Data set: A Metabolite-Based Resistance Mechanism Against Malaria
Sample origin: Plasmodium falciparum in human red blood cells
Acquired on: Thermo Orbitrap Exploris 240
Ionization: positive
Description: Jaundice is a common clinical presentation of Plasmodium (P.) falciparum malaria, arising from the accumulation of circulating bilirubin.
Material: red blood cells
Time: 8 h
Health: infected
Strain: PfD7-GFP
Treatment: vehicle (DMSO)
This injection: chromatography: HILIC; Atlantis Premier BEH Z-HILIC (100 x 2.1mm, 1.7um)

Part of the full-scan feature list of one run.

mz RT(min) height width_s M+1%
795.6845 15.03 1.3e5 8 -
796.6854 15.03 1.2e5 10 -
892.5879 15.03 1.1e5 22 -
688.4110 15.03 1.1e5 6 -
800.4741 15.03 1.0e5 6 77
167.0125 15.05 4.0e5 339 -
798.5262 15.05 1.9e5 17 -
885.7421 15.05 1.8e5 11 -
887.3501 15.05 1.8e5 32 -
840.7777 15.05 1.8e5 5 -
844.1084 15.05 1.7e5 14 -
839.1660 15.05 1.6e5 14 -
888.5271 15.05 1.5e5 10 -
858.2261 15.05 1.5e5 39 -
805.8473 15.05 1.4e5 6 -
210.1097 15.05 1.4e5 74 -
839.9450 15.05 1.2e5 17 -
887.1165 15.05 8.4e4 5 -
886.7039 15.05 7.4e4 8 -
842.5543 15.06 4.7e5 4 -
721.2400 15.06 4.0e5 14 -
842.1666 15.06 3.8e5 8 -
796.1057 15.06 2.6e5 8 -
888.8801 15.06 1.8e5 17 -
688.5023 15.06 1.8e5 17 -
843.1103 15.06 1.8e5 9 -
839.6099 15.06 1.8e5 11 89
896.4686 15.06 1.3e5 23 -
793.9463 15.06 1.1e5 9 -
886.5873 15.06 1.0e5 7 -
796.5272 15.08 2.4e5 11 -
891.4684 15.08 1.9e5 9 -
894.4093 15.08 1.7e5 7 -
889.0576 15.08 1.5e5 23 -
795.7893 15.08 1.3e5 6 -
885.7973 15.08 1.2e5 11 -
844.8307 15.08 1.2e5 15 -
889.8810 15.09 2.7e5 21 -
842.8891 15.09 2.1e5 14 -
846.7197 15.09 1.6e5 14 -
795.9992 15.09 1.6e5 23 -
888.9398 15.09 1.5e5 10 -
756.4998 15.09 1.4e5 14 -
754.2992 15.09 1.3e5 14 -
846.5512 15.09 1.1e5 17 -
896.2896 15.09 8.3e4 7 -
794.6836 15.11 2.7e5 4 -
894.1726 15.11 2.3e5 8 -
756.4495 15.11 1.6e5 20 -
756.5499 15.11 1.5e5 17 -
798.7898 15.11 1.2e5 11 -
850.6146 15.11 9.2e4 12 -
793.2628 15.11 7.9e4 6 -
250.1774 15.11 7.8e4 28 -
891.2359 15.13 3.2e5 17 -
890.2936 15.13 2.1e5 14 -
758.1515 15.13 1.8e5 7 -
795.8944 15.13 1.6e5 15 -
347.2284 15.13 1.5e5 10 -
723.4792 15.13 1.3e5 8 -
836.2812 15.13 1.3e5 9 -
846.9970 15.13 1.1e5 5 -
795.0504 15.13 1.1e5 17 -
251.1850 15.13 7.2e4 17 -
319.0718 15.14 3.0e5 35 -
892.1159 15.14 1.9e5 24 -
847.0525 15.14 1.8e5 6 -
795.1042 15.14 1.5e5 8 -
779.3354 15.14 1.2e5 29 -
889.2905 15.14 1.2e5 10 -
755.0991 15.14 1.2e5 5 -
896.2289 15.14 1.1e5 6 -
797.8955 15.16 3.8e5 4 48
799.9450 15.16 2.7e5 13 -
841.9992 15.16 2.5e5 25 -
802.3665 15.16 1.6e5 14 -
837.0521 15.16 1.6e5 12 -
842.9436 15.16 1.6e5 12 -
802.2618 15.16 1.5e5 15 -
839.3330 15.16 1.4e5 17 -
800.5788 15.16 1.3e5 6 -
894.5252 15.16 1.3e5 7 -
838.4415 15.16 1.2e5 12 -
688.6387 15.16 1.1e5 12 -
858.4509 15.16 7.6e4 6 -
801.9450 15.16 7.5e4 6 -
885.6316 15.17 2.7e5 5 -
885.5775 15.17 2.5e5 6 -
798.5781 15.17 1.6e5 6 -
756.4001 15.17 1.6e5 15 -
882.5208 15.17 1.5e5 20 -
723.2397 15.17 1.5e5 14 -
802.2078 15.17 1.4e5 19 -
892.7617 15.17 1.2e5 10 -
887.2335 15.19 2.2e5 9 -
887.2909 15.19 1.9e5 25 -
838.3858 15.19 1.9e5 7 -
892.3524 15.19 1.7e5 11 -
793.8925 15.19 1.5e5 40 -
758.0502 15.19 1.4e5 16 -
